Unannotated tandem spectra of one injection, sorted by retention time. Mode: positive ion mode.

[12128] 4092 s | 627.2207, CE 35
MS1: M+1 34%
m/z | rel. int.
:-: | :-:
443.3243 | 999
461.2270 | 551
488.8605 | 444
460.5099 | 149
487.9713 | 110
581.1921 | 66
593.4490 | 44
609.4011 | 34

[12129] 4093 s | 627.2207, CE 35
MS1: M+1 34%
m/z | rel. int.
:-: | :-:
443.2672 | 999
461.0318 | 987
488.7580 | 745
487.8401 | 203
581.3766 | 63
610.3976 | 55
609.4571 | 52
444.3709 | 46
593.3439 | 44
462.1053 | 35
564.5640 | 34

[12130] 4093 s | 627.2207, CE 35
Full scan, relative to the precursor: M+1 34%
m/z | rel. int.
:-: | :-:
444.3054 | 999
462.0571 | 743
489.8134 | 553
443.2416 | 390
488.9799 | 343
460.9974 | 277
610.2642 | 227
611.4395 | 139
582.4606 | 102
463.0003 | 90
612.4706 | 67
596.4051 | 62
565.2795 | 50
487.8983 | 49
584.3736 | 40
583.3840 | 38
592.4461 | 36
593.3698 | 34
594.4572 | 32
490.8258 | 31
564.3194 | 31
445.2469 | 30

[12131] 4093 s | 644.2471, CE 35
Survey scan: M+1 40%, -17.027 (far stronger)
m/z | rel. int.
:-: | :-:
625.4899 | 999
568.4333 | 412
626.5071 | 393
634.7108 | 289
615.6367 | 232
607.2383 | 222
353.1311 | 187
496.7915 | 181
594.0186 | 178
528.5340 | 168
397.3464 | 166
598.2748 | 164
515.4395 | 154
420.1273 | 153
477.7712 | 147
403.2527 | 141
543.4710 | 140
609.4951 | 133
569.5790 | 132
514.4706 | 128
381.2886 | 128
563.0194 | 127

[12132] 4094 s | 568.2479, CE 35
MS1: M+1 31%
m/z | rel. int.
:-: | :-:
550.2986 | 999
308.0640 | 443
326.0255 | 376
421.3708 | 347
558.5521 | 223
403.2994 | 211
549.4627 | 210
523.3630 | 182
277.2461 | 127
406.2929 | 116
475.2850 | 110
318.1962 | 108
439.4033 | 103
179.0608 | 87
493.2313 | 84
522.3173 | 83
492.3398 | 81
274.1131 | 81
521.2501 | 81
181.0446 | 74
506.4213 | 71
235.1184 | 65

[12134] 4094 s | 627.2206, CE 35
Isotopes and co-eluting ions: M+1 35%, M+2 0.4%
m/z | rel. int.
:-: | :-:
443.2535 | 999
461.0132 | 638
488.7574 | 469
487.9327 | 117
460.1785 | 61
609.3210 | 52
581.3381 | 50
608.4960 | 33
593.2638 | 32
536.3339 | 31
323.1419 | 31

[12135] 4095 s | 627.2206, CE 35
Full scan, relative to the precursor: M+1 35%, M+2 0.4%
m/z | rel. int.
:-: | :-:
443.2651 | 999
488.7134 | 770
461.2083 | 708
487.6817 | 133
460.4865 | 111
609.2219 | 78
593.3732 | 53
610.3180 | 49
581.2873 | 44
444.3922 | 39
459.6790 | 34
329.2510 | 31

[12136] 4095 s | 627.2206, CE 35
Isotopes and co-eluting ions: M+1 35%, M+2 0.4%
m/z | rel. int.
:-: | :-:
489.7762 | 999
444.3373 | 901
462.0762 | 805
443.2289 | 419
461.1481 | 410
488.7803 | 377
610.3631 | 183
596.3322 | 126
463.1655 | 115
488.0698 | 108
611.3140 | 91
582.2555 | 78
553.8563 | 76
618.9889 | 70
445.4202 | 66
555.4229 | 61
594.4227 | 61
323.1367 | 53
342.1863 | 41
593.3672 | 40
569.0637 | 38
591.7902 | 37

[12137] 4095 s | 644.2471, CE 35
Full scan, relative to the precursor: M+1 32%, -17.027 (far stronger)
m/z | rel. int.
:-: | :-:
626.5168 | 999
625.4720 | 839
515.2433 | 349
611.2611 | 299
604.7379 | 288
483.1134 | 270
514.5529 | 254
497.4846 | 249
527.5536 | 244
341.3652 | 229
325.1376 | 219
569.5140 | 215
412.2669 | 207
635.2138 | 201
407.3448 | 179
429.2739 | 178
453.3806 | 164
496.4766 | 159
366.1072 | 153
584.9505 | 141
583.4819 | 135
516.9211 | 133

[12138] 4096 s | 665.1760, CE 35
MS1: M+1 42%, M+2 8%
m/z | rel. int.
:-: | :-:
646.3232 | 999
647.2609 | 987
545.3116 | 347
629.0164 | 305
590.5186 | 269
493.2383 | 269
611.3705 | 247
335.2539 | 226
543.4311 | 199
536.0660 | 197
604.6326 | 196
437.4971 | 192
620.6195 | 191
407.1632 | 174
518.6732 | 174
443.9251 | 169
635.4432 | 167
527.1227 | 152
565.5235 | 149
513.5101 | 145
517.0212 | 142
621.5397 | 132

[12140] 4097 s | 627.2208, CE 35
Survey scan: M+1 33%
m/z | rel. int.
:-: | :-:
443.2515 | 999
461.2683 | 421
488.8871 | 398
460.6635 | 249
487.9759 | 181
593.2181 | 90
609.3660 | 49
564.3358 | 37
479.5486 | 37
581.2580 | 36
567.3740 | 34
608.5412 | 30

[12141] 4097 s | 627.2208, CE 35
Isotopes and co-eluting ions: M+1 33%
m/z | rel. int.
:-: | :-:
443.2791 | 999
488.8011 | 577
461.1765 | 565
488.1739 | 207
460.5507 | 200
609.3583 | 78
581.4092 | 70
487.2885 | 41
444.4076 | 41
341.3469 | 39
610.3886 | 37

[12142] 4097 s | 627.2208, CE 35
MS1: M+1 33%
m/z | rel. int.
:-: | :-:
444.2684 | 999
489.8225 | 717
462.1443 | 713
488.9586 | 709
461.3601 | 657
443.2255 | 389
610.6574 | 299
611.4870 | 184
463.1365 | 127
445.2866 | 127
594.2320 | 105
609.8571 | 105
487.9431 | 101
582.4291 | 98
481.1163 | 81
595.8820 | 75
454.3073 | 69
597.4414 | 63
596.5043 | 63
497.4515 | 63
245.1045 | 62
505.3445 | 55

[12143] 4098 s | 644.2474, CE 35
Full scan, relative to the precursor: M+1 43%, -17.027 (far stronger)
m/z | rel. int.
:-: | :-:
626.5067 | 999
625.6234 | 751
515.6630 | 745
611.3898 | 649
607.5491 | 607
600.0535 | 551
634.1407 | 422
514.4881 | 409
598.4304 | 331
608.3250 | 308
522.3762 | 280
555.3104 | 276
596.5187 | 275
569.4529 | 269
563.3572 | 261
540.9730 | 241
628.0060 | 240
568.4686 | 223
570.4695 | 213
597.7770 | 210
475.8111 | 206
612.2015 | 202

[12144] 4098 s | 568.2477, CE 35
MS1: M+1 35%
m/z | rel. int.
:-: | :-:
550.4000 | 999
308.0975 | 566
326.1124 | 376
549.5696 | 367
421.4183 | 307
403.2356 | 258
493.4955 | 224
523.4034 | 221
492.4223 | 184
277.0674 | 176
439.0995 | 167
558.3672 | 162
475.2084 | 159
178.9842 | 159
406.3478 | 148
558.9985 | 144
420.7640 | 129
503.2103 | 122
275.1911 | 112
318.3080 | 107
181.0930 | 100
290.1812 | 97

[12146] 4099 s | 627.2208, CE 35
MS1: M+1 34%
m/z | rel. int.
:-: | :-:
443.2686 | 999
461.0118 | 680
488.6713 | 460
479.4407 | 164
593.2642 | 126
609.5147 | 89
581.1920 | 80
564.3428 | 54
608.8589 | 54
480.4188 | 54
497.2334 | 51
563.3231 | 46
592.3491 | 44
323.0717 | 37
536.3107 | 33
583.4980 | 30

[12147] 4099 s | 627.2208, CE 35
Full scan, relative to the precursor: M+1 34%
m/z | rel. int.
:-: | :-:
443.2183 | 999
488.8171 | 972
461.1201 | 927
487.9542 | 304
609.3962 | 163
460.5016 | 154
581.3353 | 148
593.4451 | 117
610.3913 | 94
480.4969 | 92
444.3335 | 84
594.3753 | 61
564.3350 | 59
595.8684 | 55
582.3794 | 54
341.3071 | 44
563.5235 | 42
329.2664 | 41
245.2093 | 36
536.2684 | 31

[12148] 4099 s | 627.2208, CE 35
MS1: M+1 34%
m/z | rel. int.
:-: | :-:
444.3534 | 999
489.9781 | 762
462.1173 | 762
443.1553 | 430
488.4549 | 423
489.1809 | 392
461.3913 | 328
610.2926 | 304
611.3679 | 301
594.7414 | 109
499.2572 | 102
445.3430 | 101
582.5411 | 88
564.4426 | 85
463.0494 | 76
487.3007 | 72
453.4832 | 69
597.2220 | 68
533.2565 | 64
323.6866 | 62
567.5467 | 57
596.3817 | 52

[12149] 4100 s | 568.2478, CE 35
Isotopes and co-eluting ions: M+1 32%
m/z | rel. int.
:-: | :-:
550.3572 | 999
308.1508 | 543
325.9906 | 356
549.4346 | 339
403.2604 | 273
421.2780 | 271
558.7020 | 191
406.2399 | 164
523.3526 | 161
475.3657 | 149
277.2633 | 128
493.4997 | 126
439.3134 | 119
494.6694 | 107
275.1435 | 100
181.1004 | 96
318.1143 | 94
522.3568 | 93
492.2207 | 86
274.1135 | 82
179.0400 | 82
559.4888 | 70

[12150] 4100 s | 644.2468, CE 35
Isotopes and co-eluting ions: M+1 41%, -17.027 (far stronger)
m/z | rel. int.
:-: | :-:
625.5068 | 999
569.4612 | 926
611.3777 | 662
626.3134 | 610
522.3588 | 545
614.9493 | 516
557.2602 | 441
634.5400 | 370
578.9351 | 348
612.3069 | 337
478.9219 | 307
627.2099 | 290
249.1484 | 276
517.9672 | 272
496.2523 | 271
579.9913 | 261
571.0317 | 249
282.9034 | 246
506.1418 | 240
513.6620 | 239
586.9058 | 215
464.4189 | 208

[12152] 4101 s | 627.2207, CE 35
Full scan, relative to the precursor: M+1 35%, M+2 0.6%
m/z | rel. int.
:-: | :-:
443.3275 | 999
460.9825 | 688
488.7702 | 522
479.4216 | 323
480.3981 | 128
593.2873 | 118
497.2129 | 110
608.4965 | 100
609.5181 | 99
581.3818 | 94
487.7213 | 89
462.3758 | 66
536.5206 | 57
341.3022 | 53
329.2182 | 40
567.5901 | 38
563.4973 | 38
564.4175 | 36
323.2344 | 30

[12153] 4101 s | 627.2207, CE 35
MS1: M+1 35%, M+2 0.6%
m/z | rel. int.
:-: | :-:
488.6628 | 999
443.2919 | 934
461.0284 | 853
581.2763 | 128
609.3575 | 109
444.1863 | 75
593.3589 | 70
462.2578 | 69
480.4567 | 61
610.4085 | 56
564.2964 | 49
498.3041 | 40
297.0938 | 40
329.2134 | 39
341.1540 | 37
592.4659 | 34
536.5834 | 33

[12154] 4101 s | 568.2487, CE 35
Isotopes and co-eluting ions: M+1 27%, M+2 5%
m/z | rel. int.
:-: | :-:
550.3687 | 999
308.0672 | 643
549.5397 | 423
523.3902 | 376
326.1271 | 323
421.4150 | 285
558.6659 | 250
406.2426 | 225
403.2811 | 209
493.4864 | 175
475.3480 | 172
439.4025 | 166
492.2986 | 146
277.2945 | 135
420.5079 | 115
181.0803 | 114
559.4644 | 106
494.5721 | 102
179.0709 | 101
318.3538 | 97
274.2500 | 97
275.2723 | 81

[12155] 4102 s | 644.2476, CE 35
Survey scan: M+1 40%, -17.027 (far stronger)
m/z | rel. int.
:-: | :-:
626.3021 | 999
625.5768 | 724
514.4587 | 606
611.0838 | 460
523.7078 | 321
579.3862 | 319
527.3167 | 306
616.5318 | 288
634.7858 | 279
515.5120 | 264
443.7359 | 249
376.4188 | 246
582.6360 | 244
513.3266 | 243
628.5611 | 233
598.0130 | 224
479.3420 | 218
397.2979 | 212
591.6059 | 210
600.5041 | 208
583.5088 | 199
605.0250 | 184

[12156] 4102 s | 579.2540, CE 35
m/z | rel. int.
:-: | :-:
562.3613 | 999
450.2398 | 774
361.2735 | 732
433.3496 | 578
561.5475 | 384
385.1481 | 289
300.1304 | 201
411.2642 | 185
534.2774 | 166
410.2416 | 135
394.2054 | 117
368.2917 | 116
211.1234 | 112
391.9887 | 110
544.2973 | 109
217.0730 | 109
427.3494 | 106
560.3736 | 102
258.2237 | 101
364.2299 | 94
535.4622 | 92
281.1782 | 90

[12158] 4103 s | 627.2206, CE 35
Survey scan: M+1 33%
m/z | rel. int.
:-: | :-:
443.2731 | 999
460.9662 | 971
479.3777 | 882
488.8138 | 543
609.2438 | 240
480.4752 | 225
497.2687 | 213
487.8535 | 173
581.5012 | 120
593.4001 | 107
498.3195 | 105
536.3740 | 103
608.4418 | 99
341.2845 | 67
595.4122 | 65
309.3501 | 64
592.5660 | 57
580.8752 | 53
594.4035 | 52
297.1944 | 48
323.3378 | 42
490.3088 | 39

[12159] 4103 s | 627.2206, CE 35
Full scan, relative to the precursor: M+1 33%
m/z | rel. int.
:-: | :-:
443.3550 | 999
461.1374 | 660
488.8244 | 374
488.1448 | 321
480.4499 | 190
460.5342 | 160
609.3469 | 153
581.4567 | 121
593.2525 | 119
444.2463 | 108
610.4484 | 91
481.3909 | 68
462.2874 | 66
536.1380 | 65
498.2239 | 62
341.3386 | 62
479.3639 | 49
329.3422 | 41
537.2386 | 40
553.4418 | 37
489.4679 | 30

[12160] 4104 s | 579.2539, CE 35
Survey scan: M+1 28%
m/z | rel. int.
:-: | :-:
562.4146 | 999
450.2996 | 731
433.3494 | 679
361.2729 | 610
561.5998 | 360
385.1852 | 355
300.1744 | 214
411.2136 | 185
368.2441 | 160
211.1010 | 137
410.2728 | 123
427.3196 | 121
404.3419 | 120
217.1018 | 119
281.1489 | 114
519.3691 | 113
366.1171 | 103
392.2068 | 102
534.3809 | 99
560.5059 | 96
544.4320 | 84
387.2588 | 70

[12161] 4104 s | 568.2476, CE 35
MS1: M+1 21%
m/z | rel. int.
:-: | :-:
550.3453 | 999
549.5068 | 537
308.1572 | 498
523.3472 | 389
326.1298 | 371
421.3453 | 313
558.5856 | 234
403.2391 | 214
492.2753 | 152
406.2628 | 143
475.3122 | 111
439.3339 | 111
277.2572 | 107
275.2460 | 103
524.3818 | 103
420.3852 | 101
522.3359 | 100
178.9624 | 98
318.2101 | 90
494.1299 | 85
493.2609 | 82
290.1086 | 80

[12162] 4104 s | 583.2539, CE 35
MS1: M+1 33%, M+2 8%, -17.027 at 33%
m/z | rel. int.
:-: | :-:
297.1744 | 999
565.4189 | 207
299.2759 | 100
539.3808 | 54
269.2245 | 54
509.2406 | 39
566.4228 | 38
538.2925 | 34

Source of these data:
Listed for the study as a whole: Petroselinum crispum, blank sample
Acquired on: LTQ-FT (Thermo Fisher Scientific)
This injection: tissue: root; organism: Petroselinum crispum; treatment: cultivation shelf grown, 34S labeled; cultivar: Paramount
Project: LC-MS analysis of parsley
